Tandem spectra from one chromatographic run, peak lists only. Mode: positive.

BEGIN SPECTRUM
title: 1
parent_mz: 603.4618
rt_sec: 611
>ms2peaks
[601.5459,3413] | [601.4805,9999] | [600.5408,1837] | [600.4666,3515] | [349.2202,908] | [347.2123,4235] | [345.2284,1933] | [315.1854,3147] |
[267.1945,826] | [227.1616,1296] | [181.0613,791] | [171.0962,995] | [163.1252,791] | [161.1063,1760] | [147.0924,2771] | [137.0321,995] |
[135.0889,928] | [133.0725,1214] | [123.0884,975] | [121.0711,1204] | [119.0582,1535] | [109.0718,1377]
END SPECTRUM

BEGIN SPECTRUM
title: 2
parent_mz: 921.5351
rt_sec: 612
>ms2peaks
[921.5347,1456] | [905.5165,528] | [904.5250,608] | [903.5211,1023] | [646.2393,740] | [645.2331,2352] | [644.2347,2463] | [643.2314,5605] |
[642.2279,1052] | [639.2845,468] | [628.2208,1234] | [627.2202,3449] | [626.2243,3554] | [625.2213,9999] | [594.1950,442] | [593.1951,795] |
[583.2127,777]
END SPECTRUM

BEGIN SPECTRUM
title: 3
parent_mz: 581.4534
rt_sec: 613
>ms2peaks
[581.4518,9999] | [579.4385,4836] | [579.3394,328] | [578.5868,466] | [578.4426,1142] | [329.2303,227] | [328.2220,396] | [327.2177,2165] |
[326.2057,1576] | [325.2035,5615] | [323.1871,691] | [307.1903,338] | [263.2393,283] | [262.2371,305] | [225.0572,478] | [193.0634,226] |
[173.1114,240] | [133.0754,232] | [107.0543,479]
END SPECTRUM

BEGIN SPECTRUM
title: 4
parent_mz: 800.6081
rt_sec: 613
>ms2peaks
[800.6074,9999] | [798.5926,1003] | [797.5776,2411] | [796.5828,441] | [527.2179,947] | [526.2161,3684] | [525.2076,419] | [477.1775,221] |
[476.1774,1738] | [432.1940,256] | [340.2113,195] | [185.0545,701] | [184.0521,3901] | [178.0872,204] | [132.0747,1235] | [105.0792,184] |
[104.0755,2868] | [86.0618,157]
END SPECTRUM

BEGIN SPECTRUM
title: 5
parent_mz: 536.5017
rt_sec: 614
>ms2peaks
[280.2497,1792] | [263.2417,2292] | [262.2385,9999] | [250.2377,795]
END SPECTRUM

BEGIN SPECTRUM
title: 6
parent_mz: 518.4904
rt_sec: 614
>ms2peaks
[280.2505,1916] | [263.2414,2445] | [262.2385,9999] | [250.2371,624]
END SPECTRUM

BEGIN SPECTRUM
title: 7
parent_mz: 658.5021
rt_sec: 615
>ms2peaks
[658.5021,9999] | [656.4877,1048] | [655.5665,341] | [655.4974,738] | [602.4480,801] | [601.4424,2193] | [550.3367,548] | [549.3395,1694] |
[547.3765,671] | [546.3757,1638] | [490.3154,512] | [489.3154,1614] | [437.2062,330] | [377.1863,528] | [243.0711,384] | [226.0630,721] |
[225.0574,4843] | [207.0473,1116] | [197.0609,343] | [189.0321,286] | [179.0488,496] | [161.0345,451]
END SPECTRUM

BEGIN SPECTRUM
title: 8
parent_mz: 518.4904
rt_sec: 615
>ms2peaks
[280.2497,2154] | [263.2415,1736] | [262.2385,9999] | [256.2500,433] | [250.2374,1017]
END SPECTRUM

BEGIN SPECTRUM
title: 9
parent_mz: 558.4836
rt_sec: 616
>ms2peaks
[558.4835,9999] | [556.4350,691] | [555.4379,832] | [555.2673,298] | [537.5009,249] | [519.4841,278] | [311.1331,214] | [303.2232,201] |
[303.1776,283] | [301.2020,203] | [299.1862,269] | [295.1375,228] | [276.2185,656] | [255.1080,303] | [237.0906,216] | [196.0753,388] |
[189.1104,362] | [181.0640,250] | [175.0860,247] | [123.0136,219] | [107.0560,338] | [105.0387,216]
END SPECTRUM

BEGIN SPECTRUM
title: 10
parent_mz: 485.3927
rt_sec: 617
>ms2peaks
[485.3923,9999] | [483.2501,518] | [482.2671,266] | [351.1703,220] | [343.2065,209] | [341.1032,232] | [328.3456,464] | [313.1214,215] |
[295.1376,226] | [275.1005,232] | [253.1226,252] | [251.1127,318] | [249.0939,315] | [237.0900,332] | [193.0663,409] | [181.0600,209] |
[149.0714,229] | [135.0898,235] | [135.0531,209] | [123.0578,209] | [123.0123,386] | [97.0339,469]
END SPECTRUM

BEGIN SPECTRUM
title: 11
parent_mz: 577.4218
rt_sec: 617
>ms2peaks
[577.4212,9999] | [575.5389,98] | [575.4625,533] | [575.3661,122] | [574.4592,194] | [340.1868,63] | [339.1818,293] | [327.2219,72] |
[325.2025,190] | [323.1855,228] | [322.1761,208] | [321.1711,1118] | [319.2154,65] | [318.1999,55] | [251.1098,69] | [196.0738,255] |
[181.0646,68] | [161.1087,63] | [133.0741,116] | [123.0126,56] | [119.0577,65] | [109.0708,53]
END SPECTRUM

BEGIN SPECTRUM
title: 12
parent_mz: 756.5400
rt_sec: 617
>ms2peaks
[756.5406,9999] | [754.5426,388] | [753.5456,1225] | [753.4374,164] | [752.5339,429] | [697.5190,497] | [696.5143,1013] | [689.5048,196] |
[645.4089,302] | [644.4164,521] | [584.3879,463] | [472.2629,202] | [471.3274,275] | [362.2678,224] | [361.2637,188] | [320.1385,970] |
[274.1284,234] | [256.1161,323] | [253.0869,171] | [246.1340,173] | [237.0927,265] | [184.0527,180]
END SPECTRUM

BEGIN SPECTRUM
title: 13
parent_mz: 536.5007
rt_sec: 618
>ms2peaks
[534.4529,1096] | [533.4541,1462] | [518.4926,463] | [282.2643,1493] | [280.2507,2566] | [263.2421,3076] | [262.2385,9999] | [256.2466,727] |
[250.2383,1050] | [121.0719,485] | [94.0331,417]
END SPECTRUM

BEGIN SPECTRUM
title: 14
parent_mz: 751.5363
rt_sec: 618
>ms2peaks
[751.5355,9999] | [749.5494,489] | [748.5253,130] | [696.5195,167] | [644.4163,74] | [584.3972,84] | [499.3134,69] | [498.3097,524] |
[497.3055,1604] | [496.2943,200] | [495.2903,721] | [361.2623,272] | [320.1415,123] | [314.2627,97] | [313.2649,183] | [311.2452,104] |
[262.2404,85] | [243.0670,89] | [239.2207,81] | [185.0217,83] | [135.0896,76] | [107.0535,71]
END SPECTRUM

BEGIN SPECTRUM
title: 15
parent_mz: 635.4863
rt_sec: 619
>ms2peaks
[635.4857,9999] | [633.5021,255] | [633.4198,89] | [633.3679,52] | [632.4957,116] | [593.4432,102] | [354.2240,107] | [353.2206,617] |
[311.1669,122] | [295.1777,103] | [271.2253,52] | [95.0546,58]
END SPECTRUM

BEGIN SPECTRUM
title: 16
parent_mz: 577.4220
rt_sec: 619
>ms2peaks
[577.4218,9999] | [575.4590,3137] | [575.3451,427] | [575.3136,364] | [574.5169,463] | [574.4501,1230] | [459.2344,325] | [339.1820,355] |
[325.2040,914] | [323.1887,1361] | [321.1729,1681] | [319.2145,349] | [291.1458,349] | [267.2607,379] | [253.1672,489] | [237.0878,433] |
[197.0716,504] | [196.0740,7128] | [194.0741,376] | [145.0737,316] | [133.0740,403] | [121.0690,400]
END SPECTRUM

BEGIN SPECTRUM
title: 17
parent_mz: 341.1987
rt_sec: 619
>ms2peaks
[341.1983,9999] | [339.1817,1919] | [287.1151,699] | [283.1527,764] | [219.0871,561] | [177.1060,553] | [159.0963,1374]
END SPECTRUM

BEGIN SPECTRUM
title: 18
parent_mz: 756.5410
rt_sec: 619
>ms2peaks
[756.5388,9999] | [754.5532,1106] | [753.5432,3906] | [752.5424,611] | [698.5396,196] | [696.5176,710] | [645.4111,195] | [644.4153,768] |
[585.3918,213] | [584.3932,332] | [496.2887,192] | [472.3278,516] | [471.3251,1664] | [383.3560,301] | [362.2693,297] | [361.2629,195] |
[320.1376,517] | [302.1277,215] | [295.1407,264] | [274.1295,245] | [184.0528,429] | [123.0110,233]
END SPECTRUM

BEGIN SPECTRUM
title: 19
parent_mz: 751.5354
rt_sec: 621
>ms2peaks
[751.5343,9999] | [749.5492,2168] | [748.5492,984] | [696.5174,394] | [690.5045,402] | [600.4970,396] | [599.4974,446] | [498.3043,425] |
[497.3034,2029] | [495.2879,436] | [437.1939,388] | [393.2934,357] | [392.2852,997] | [362.2726,549] | [361.2640,2595] | [347.2472,381] |
[203.1577,517] | [187.1252,404] | [184.0518,672] | [149.1079,388] | [119.0562,656] | [109.0718,433]
END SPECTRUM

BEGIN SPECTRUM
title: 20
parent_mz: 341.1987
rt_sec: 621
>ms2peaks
[341.2007,9999] | [339.1859,1537] | [339.1419,638] | [300.2149,463] | [209.0605,651] | [184.0460,456] | [181.0657,712] | [159.0918,550] |
[144.9630,449] | [123.0140,449] | [121.0726,483] | [111.0512,570] | [107.0544,638]
END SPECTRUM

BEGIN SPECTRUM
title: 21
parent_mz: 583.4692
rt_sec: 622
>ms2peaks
[583.4680,9999] | [581.6380,217] | [581.4506,2595] | [581.3250,214] | [581.2691,310] | [580.6323,187] | [580.4418,795] | [329.2348,368] |
[328.2204,370] | [327.2182,1628] | [327.1786,137] | [326.2091,269] | [325.2009,965] | [323.1839,136] | [299.1847,195] | [282.2648,141] |
[201.1436,136] | [161.0741,121] | [123.0122,114] | [121.0724,316] | [119.0593,117] | [105.0388,117]
END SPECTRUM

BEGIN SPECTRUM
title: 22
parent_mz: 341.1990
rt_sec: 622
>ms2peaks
[341.1996,9999] | [339.1816,970] | [339.1641,772] | [325.0810,506] | [281.1212,697] | [210.0671,499] | [209.0613,1551] | [183.0421,690] |
[179.0699,458] | [175.0920,526] | [155.1216,615] | [149.0723,854] | [129.0416,561]
END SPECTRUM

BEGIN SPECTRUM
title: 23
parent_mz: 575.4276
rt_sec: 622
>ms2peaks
[575.4272,9999] | [573.4517,602] | [573.4016,264] | [573.3215,105] | [572.5100,228] | [572.4545,123] | [572.3543,89] | [519.2547,88] |
[465.3057,125] | [464.3029,447] | [463.2977,1830] | [351.1695,211] | [339.1888,83] | [323.1879,162] | [321.1701,209] | [318.2699,89] |
[196.0749,99] | [193.0649,91] | [191.0092,82] | [183.0946,83] | [161.1083,90] | [121.0752,88]
END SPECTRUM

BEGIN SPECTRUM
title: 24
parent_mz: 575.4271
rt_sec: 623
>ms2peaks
[575.4270,9999] | [573.4500,618] | [572.5062,220] | [572.4700,265] | [464.3007,754] | [463.2985,2671] | [351.1709,447] | [339.1871,134] |
[333.1599,141] | [323.1891,175] | [321.1725,263] | [123.0135,157] | [107.0549,111]
END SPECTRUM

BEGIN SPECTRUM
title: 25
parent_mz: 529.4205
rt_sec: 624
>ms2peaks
[529.4199,9999] | [527.4066,520] | [527.3594,276] | [435.2279,164] | [415.3120,164] | [409.2131,174] | [365.1448,150] | [309.1252,156] |
[283.2507,197] | [277.1622,328] | [276.2524,219] | [273.1372,164] | [212.1441,582] | [209.0592,266] | [207.0788,176] | [197.0598,291] |
[183.0567,176] | [181.0635,225] | [161.0721,260] | [123.0140,244] | [107.0553,158] | [97.0323,203]
END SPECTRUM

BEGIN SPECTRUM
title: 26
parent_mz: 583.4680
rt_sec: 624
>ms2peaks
[583.4693,7919] | [581.4535,9999] | [581.3643,720] | [581.2801,2152] | [580.6389,801] | [580.6098,477] | [580.4420,5703] | [579.4468,523] |
[563.5253,500] | [329.2379,1759] | [328.2208,785] | [327.2175,2256] | [326.2021,616] | [325.2028,2025] | [324.2021,531] | [323.1794,508] |
[282.2704,808] | [267.1034,612] | [237.0982,716] | [235.0774,439] | [147.0592,435] | [133.0737,512]
END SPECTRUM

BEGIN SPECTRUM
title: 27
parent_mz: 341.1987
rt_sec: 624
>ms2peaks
[341.1988,9999] | [339.1801,2751] | [339.1281,543] | [209.0602,1036] | [183.0395,643] | [179.0443,536] | [159.0923,462] | [149.0673,505] |
[69.0357,437]
END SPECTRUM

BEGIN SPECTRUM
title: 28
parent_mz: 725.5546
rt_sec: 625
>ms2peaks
[725.5547,9999] | [723.5314,361] | [723.3687,178] | [686.4383,418] | [685.4318,630] | [593.5035,265] | [471.3178,284] | [470.3109,1069] |
[469.3101,4204]
END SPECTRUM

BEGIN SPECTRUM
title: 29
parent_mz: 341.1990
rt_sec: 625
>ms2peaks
[341.1996,9999] | [339.1763,1980] | [339.1298,911] | [221.0975,526] | [221.0623,573] | [218.7650,762] | [210.0625,942] | [209.0593,1265] |
[197.0556,832] | [183.0961,652] | [183.0436,589] | [177.1411,629] | [171.0930,652] | [149.0729,801] | [119.0593,715] | [109.0344,644] |
[107.0566,832]
END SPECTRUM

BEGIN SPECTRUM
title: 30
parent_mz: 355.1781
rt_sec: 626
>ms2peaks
[355.1784,9999] | [353.3535,642] | [353.1727,619] | [311.1969,579] | [279.1135,650] | [249.0921,681] | [223.0754,760] | [185.1093,540] |
[182.0575,564] | [181.0633,877] | [129.0296,877] | [123.0450,634]
END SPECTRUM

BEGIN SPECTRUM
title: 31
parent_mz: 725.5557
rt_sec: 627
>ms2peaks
[725.5548,9999] | [723.5432,272] | [722.5563,241] | [686.4415,240] | [685.4398,377] | [593.5126,252] | [471.3168,174] | [470.3137,1005] |
[469.3101,4248] | [337.2633,187]
END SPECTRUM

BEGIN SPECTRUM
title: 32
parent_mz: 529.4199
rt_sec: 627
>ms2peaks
[529.4197,9999] | [527.4497,89] | [527.4021,198] | [527.3378,99] | [527.3109,91] | [527.2440,73] | [526.4910,72] | [294.2644,104] |
[283.2480,126] | [277.2598,88] | [277.1605,76] | [276.2536,576] | [273.1643,93] | [254.1019,64] | [233.2141,70] | [211.0746,124] |
[147.0913,84] | [145.0731,91] | [123.0109,77] | [119.0580,73] | [109.0682,68] | [79.0216,87]
END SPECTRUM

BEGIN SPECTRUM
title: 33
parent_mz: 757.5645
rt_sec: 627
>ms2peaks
[757.5639,9999] | [755.5811,926] | [754.5636,391] | [645.4462,388] | [472.3252,1062] | [471.3257,3845] | [469.3099,212] | [383.3543,172] |
[184.0511,417] | [147.9885,158] | [147.0918,223] | [109.0722,160]
END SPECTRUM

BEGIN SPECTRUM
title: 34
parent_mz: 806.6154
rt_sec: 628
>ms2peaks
[806.6152,9999] | [804.6182,152] | [803.6196,293] | [184.0537,66]
END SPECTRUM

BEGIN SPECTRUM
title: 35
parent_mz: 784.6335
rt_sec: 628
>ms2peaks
[767.6234,689] | [766.6249,1304] | [605.5675,989] | [604.5667,1919] | [588.5662,904] | [587.5569,1583] | [586.5544,2920] | [424.3706,1514] |
[406.3624,499] | [394.3593,463] | [328.3100,2007] | [294.2659,1242] | [277.2578,2112] | [276.2547,9999] | [259.2274,1794]
END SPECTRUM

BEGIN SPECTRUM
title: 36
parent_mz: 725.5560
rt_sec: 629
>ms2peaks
[725.5554,9999] | [723.5507,1181] | [723.4593,281] | [722.5514,852] | [687.4412,424] | [686.4416,510] | [685.4368,1079] | [663.4659,347] |
[607.3909,673] | [552.3276,375] | [551.3226,934] | [495.2621,1025] | [470.3094,1107] | [469.3093,3767] | [461.3142,253] | [439.1997,298] |
[253.1280,291] | [237.0928,263] | [181.0620,281] | [121.0771,406] | [104.0771,439] | [97.0678,301]
END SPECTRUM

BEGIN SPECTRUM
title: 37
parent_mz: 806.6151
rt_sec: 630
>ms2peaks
[806.6147,9999] | [803.6132,102]
END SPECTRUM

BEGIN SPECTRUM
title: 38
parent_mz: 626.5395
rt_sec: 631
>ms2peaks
[626.5440,9999] | [624.5182,2949] | [624.3891,288] | [624.0344,652] | [623.4714,1149] | [623.0338,1448] | [606.6155,336] | [566.4704,513] |
[565.4525,465] | [369.2312,378] | [343.2112,515] | [327.2175,1986] | [323.1853,358] | [312.2140,288] | [311.2104,721] | [309.1969,433] |
[297.1955,594] | [189.1403,320] | [161.1094,354] | [144.0772,338] | [97.0685,322] | [84.9945,992]
END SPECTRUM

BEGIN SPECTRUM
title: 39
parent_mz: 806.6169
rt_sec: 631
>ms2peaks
[806.6158,9999] | [804.6079,106] | [803.6227,173] | [803.5556,61] | [496.3235,64]
END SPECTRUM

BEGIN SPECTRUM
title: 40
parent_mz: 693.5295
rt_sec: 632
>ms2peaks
[693.5286,9999] | [691.6357,59] | [691.5431,141] | [691.4744,146] | [691.3673,55] | [690.5810,100] | [690.5192,137] | [652.4796,61] |
[438.2932,76] | [412.2735,99] | [411.2639,377] | [387.2116,52] | [317.1700,55] | [293.1169,59] | [267.0716,62] | [253.1262,55] |
[181.0634,61] | [107.0547,69] | [105.0382,62]
END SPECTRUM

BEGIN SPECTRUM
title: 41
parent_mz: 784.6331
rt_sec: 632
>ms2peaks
[782.5663,463] | [781.5631,471] | [767.6311,558] | [766.6181,1151] | [605.5698,611] | [604.5628,1616] | [588.5729,781] | [587.5618,1085] |
[586.5544,2822] | [425.3793,595] | [424.3714,1410] | [394.3585,485] | [328.3108,1586] | [294.2664,1138] | [277.2571,1875] | [276.2552,9999] |
[260.2295,482] | [259.2254,1218]
END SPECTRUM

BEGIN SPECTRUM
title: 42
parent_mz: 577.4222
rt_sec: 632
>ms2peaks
[577.4221,9999] | [575.4606,1127] | [575.4285,945] | [575.3248,354] | [574.5135,304] | [574.4542,382] | [339.1826,691] | [325.2036,1193] |
[324.1908,1236] | [323.1873,7377] | [321.1690,589] | [201.1454,315] | [171.0939,322] | [163.0523,359] | [123.0111,345]
END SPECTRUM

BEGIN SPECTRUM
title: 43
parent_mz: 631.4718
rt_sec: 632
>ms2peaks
[629.5517,837] | [629.5133,896] | [629.4637,1125] | [628.5580,927] | [628.4721,1002] | [627.9641,586] | [560.4972,608] | [328.2237,2531] |
[327.2190,9999] | [269.1734,594] | [181.0605,422]
END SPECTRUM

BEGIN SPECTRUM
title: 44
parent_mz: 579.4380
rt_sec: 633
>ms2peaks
[579.4384,6533] | [577.4849,801] | [577.4227,3772] | [577.3406,402] | [325.2043,2275] | [324.1894,2361] | [323.1875,9999] | [196.0761,477]
END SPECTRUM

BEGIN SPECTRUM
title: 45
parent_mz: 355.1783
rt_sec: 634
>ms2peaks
[355.1771,9999] | [353.1682,1355] | [310.3329,560] | [279.1005,581] | [267.1571,470] | [267.1075,456] | [249.0941,588] | [237.0992,671] |
[223.0847,754] | [221.0966,677] | [209.0610,539] | [207.0831,636] | [187.0160,519] | [181.0848,456] | [181.0608,712] | [163.0473,726] |
[161.0714,456] | [123.0117,532] | [101.0399,595]
END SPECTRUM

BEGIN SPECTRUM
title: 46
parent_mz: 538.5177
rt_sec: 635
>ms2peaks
[282.2643,1582] | [265.2569,2357] | [264.2541,9999] | [252.2529,1438]
END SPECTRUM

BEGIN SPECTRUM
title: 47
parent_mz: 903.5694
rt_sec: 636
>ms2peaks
[903.5677,8520] | [887.5662,780] | [886.5627,1958] | [885.5599,2893] | [627.2712,1094] | [626.2688,4001] | [625.2659,9999] | [624.2584,691] |
[608.2606,787] | [607.2556,2087] | [606.2479,432] | [581.2742,1108] | [566.2478,1327] | [565.2423,3432] | [539.2577,1276] | [538.2556,3603] |
[537.2491,1777] | [521.2532,679] | [503.2419,1266]
END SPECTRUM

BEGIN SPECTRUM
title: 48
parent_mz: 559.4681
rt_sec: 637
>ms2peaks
[559.4672,9999] | [557.4556,2295] | [557.3892,328] | [557.2781,180] | [556.4546,399] | [556.2773,310] | [435.3307,316] | [433.3579,164] |
[327.2217,229] | [325.2069,168] | [319.2183,162] | [303.2747,231] | [302.2773,180] | [301.1991,186] | [296.1505,180] | [295.1386,174] |
[274.1978,204] | [237.0955,271] | [196.0723,216] | [181.0649,174] | [149.0690,170] | [135.0873,196]
END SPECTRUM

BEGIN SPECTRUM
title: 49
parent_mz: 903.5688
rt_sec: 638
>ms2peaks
[903.5687,7221] | [901.7145,472] | [901.6430,468] | [887.5634,570] | [886.5659,1507] | [885.5592,2900] | [627.2706,720] | [626.2708,4001] |
[625.2662,9999] | [624.2646,1080] | [608.2579,774] | [607.2560,1434] | [606.2496,423] | [581.2751,1553] | [566.2489,1618] | [565.2448,2593] |
[540.2641,503] | [539.2620,1092] | [538.2534,4008] | [537.2483,1733] | [521.2535,665] | [503.2445,1173]
END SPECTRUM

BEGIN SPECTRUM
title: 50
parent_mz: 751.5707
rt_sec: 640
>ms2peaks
[751.5721,9999] | [749.5806,223] | [749.4401,83] | [748.6200,150] | [748.5745,200] | [617.5151,74] | [611.5363,96] | [469.3094,292] |
[411.2678,90] | [392.2841,208] | [383.3591,91] | [363.2708,81] | [362.2682,152] | [361.2640,996] | [335.2490,89] | [294.3014,123] |
[253.1295,70] | [203.1580,154] | [197.0931,71] | [184.0530,86] | [133.0749,100] | [119.0557,112]
END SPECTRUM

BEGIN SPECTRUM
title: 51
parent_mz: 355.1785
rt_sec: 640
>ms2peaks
[355.1793,9999] | [353.2023,476] | [353.1597,1288] | [295.1389,726] | [265.1251,488] | [223.0730,836] | [181.0608,488] | [181.0267,409] |
[179.0460,641] | [95.0497,500] | [83.0507,421]
END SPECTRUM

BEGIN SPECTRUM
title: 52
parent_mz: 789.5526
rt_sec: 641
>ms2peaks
[789.5527,9999] | [787.5921,1421] | [786.5891,1608] | [786.0606,193] | [731.5466,163] | [730.5370,592] | [729.5328,878] | [678.4306,168] |
[677.4172,393] | [674.4581,148] | [617.4086,343] | [565.3018,118] | [353.1494,259] | [298.0914,147] | [297.0867,588] | [280.0768,236] |
[279.0724,1094] | [235.0805,152] | [217.0668,127] | [207.0827,163] | [194.9810,299] | [184.0522,281]
END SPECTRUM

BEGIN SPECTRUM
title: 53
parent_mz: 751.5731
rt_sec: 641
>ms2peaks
[751.5726,9999] | [749.5725,117] | [748.5696,148] | [709.5352,54] | [469.3097,353] | [392.2853,102] | [362.2698,113] | [361.2648,435] |
[307.2851,58] | [294.3020,74] | [203.1583,55] | [95.0538,53]
END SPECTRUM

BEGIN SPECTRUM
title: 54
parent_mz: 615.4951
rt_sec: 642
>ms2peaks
[615.4958,9999] | [613.5199,1141] | [613.4742,1875] | [613.3550,547] | [613.3172,480] | [612.5186,922] | [612.4620,502] | [559.4650,337] |
[555.4365,356] | [383.2045,296] | [363.2683,324] | [359.2228,746] | [356.1825,324] | [342.1991,391] | [341.1988,562] | [276.2533,438] |
[237.0957,604] | [197.0576,388] | [181.0625,712] | [169.0659,296] | [123.0507,499] | [84.9960,375]
END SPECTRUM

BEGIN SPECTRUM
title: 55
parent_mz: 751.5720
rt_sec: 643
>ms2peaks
[751.5725,9999] | [749.5662,247] | [748.5850,194] | [694.5417,65] | [689.4876,80] | [597.4424,59] | [470.3179,105] | [469.3116,397] |
[466.3260,59] | [437.1891,68] | [393.2923,67] | [392.2854,221] | [362.2664,177] | [361.2655,701] | [347.2088,83] | [307.2996,62] |
[294.2981,80] | [203.1590,74] | [161.1079,64] | [135.0903,58] | [121.0708,82] | [95.0519,86]
END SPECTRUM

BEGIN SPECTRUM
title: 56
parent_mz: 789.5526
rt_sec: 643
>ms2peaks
[789.5516,9999] | [787.5967,1144] | [786.5852,1560] | [731.5363,180] | [730.5291,517] | [729.5236,983] | [686.4991,140] | [677.4224,415] |
[674.4646,179] | [618.4012,187] | [617.4015,619] | [353.1531,190] | [297.0850,1115] | [280.0750,293] | [279.0727,1409] | [261.0628,134] |
[235.0771,182] | [233.0648,185] | [207.0830,343] | [194.9816,214] | [184.0527,163] | [181.0626,167]
END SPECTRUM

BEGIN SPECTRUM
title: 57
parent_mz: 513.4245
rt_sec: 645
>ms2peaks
[513.4243,9999] | [511.4050,59] | [511.2455,126] | [367.1946,65] | [356.3840,66] | [283.2508,221] | [269.1203,96] | [267.1054,57] |
[257.2518,72] | [256.2491,299] | [237.0956,107] | [183.0414,71] | [181.0607,103] | [84.9965,126]
END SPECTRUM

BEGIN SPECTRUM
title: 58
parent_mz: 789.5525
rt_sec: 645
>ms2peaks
[789.5521,9999] | [787.5967,1165] | [786.5917,1201] | [731.5322,231] | [730.5258,456] | [729.5248,695] | [678.4290,205] | [677.4260,451] |
[618.4058,148] | [617.4037,278] | [353.1524,274] | [347.1714,175] | [298.0880,392] | [297.0846,1284] | [280.0783,381] | [279.0732,1822] |
[269.0862,150] | [261.0592,431] | [251.0721,234] | [233.0665,326] | [217.0670,143] | [194.9794,194]
END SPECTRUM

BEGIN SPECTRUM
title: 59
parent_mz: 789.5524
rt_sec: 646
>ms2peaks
[789.5528,9999] | [787.5976,949] | [786.5987,922] | [785.5939,242] | [730.5439,360] | [729.5299,845] | [678.4404,275] | [677.4299,257] |
[617.3961,288] | [505.2784,259] | [353.1512,239] | [307.1425,183] | [298.0897,454] | [297.0857,1742] | [280.0764,673] | [279.0729,2406] |
[269.0872,199] | [261.0604,302] | [252.0809,187] | [251.0772,483] | [233.0636,731] | [194.9805,277]
END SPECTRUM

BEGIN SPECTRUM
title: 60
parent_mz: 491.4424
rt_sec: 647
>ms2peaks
[489.4257,1254] | [489.3132,1036] | [254.2089,1471] | [253.2020,9999] | [235.1918,3481] | [217.1806,2585] | [179.0461,851] | [165.1055,4069] |
[153.1008,819] | [147.0928,806] | [137.1065,928] | [133.0746,1139] | [123.0876,832] | [123.0166,812] | [121.0729,998] | [113.0658,6308] |
[105.0392,1119] | [99.0499,947] | [95.0518,1452] | [85.0672,1247] | [81.0345,1849] | [79.0188,883]
END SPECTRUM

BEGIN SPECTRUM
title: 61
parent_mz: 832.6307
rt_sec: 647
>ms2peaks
[832.6293,9999] | [830.6167,763] | [830.5644,368] | [829.7271,205] | [829.6334,1043] | [828.6293,175] | [663.4844,165] | [553.2813,354] |
[541.2397,189] | [514.4274,315] | [513.4243,791] | [476.1768,303] | [419.2473,203] | [356.1818,177] | [355.1761,535] | [341.1983,334] |
[341.1459,279] | [339.1881,171] | [235.1138,213] | [223.0796,163] | [147.0596,183] | [125.0554,217]
END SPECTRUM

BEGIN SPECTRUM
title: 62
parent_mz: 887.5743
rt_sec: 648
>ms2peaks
[887.5733,2690] | [885.5582,980] | [870.5645,684] | [869.5625,1042] | [820.6325,408] | [610.2733,1726] | [609.2703,5009] | [608.2628,1559] |
[607.2541,460] | [593.2698,819] | [592.2629,4174] | [591.2603,9999] | [559.2334,854] | [549.2482,637] | [532.2399,402] | [531.2377,1070]
END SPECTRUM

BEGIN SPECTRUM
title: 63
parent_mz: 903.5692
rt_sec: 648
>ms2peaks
[903.5685,9999] | [901.5916,2063] | [886.5608,1954] | [885.5590,2054] | [869.5632,751] | [627.2768,889] | [626.2684,3239] | [625.2661,7758] |
[624.2701,1207] | [623.2845,1778] | [608.2629,666] | [607.2577,1911] | [592.2646,2676] | [591.2602,4826] | [581.2787,903] | [566.2462,897] |
[565.2438,2517] | [563.2632,698] | [539.2596,1288] | [538.2556,3200] | [537.2478,1771] | [503.2415,1146]
END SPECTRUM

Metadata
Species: Sarcophyton trocheliophorum
MS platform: maXis
This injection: material: soft coral crude extract; setting: West Channel; method: C18 reverse phase, ESI positive, maXis; latitude and longitude as deposited: 7.54 N, 134.47 E; extract: dichloromethane-methanol (1:1)
Data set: Sarcophyton coral samples from Palau
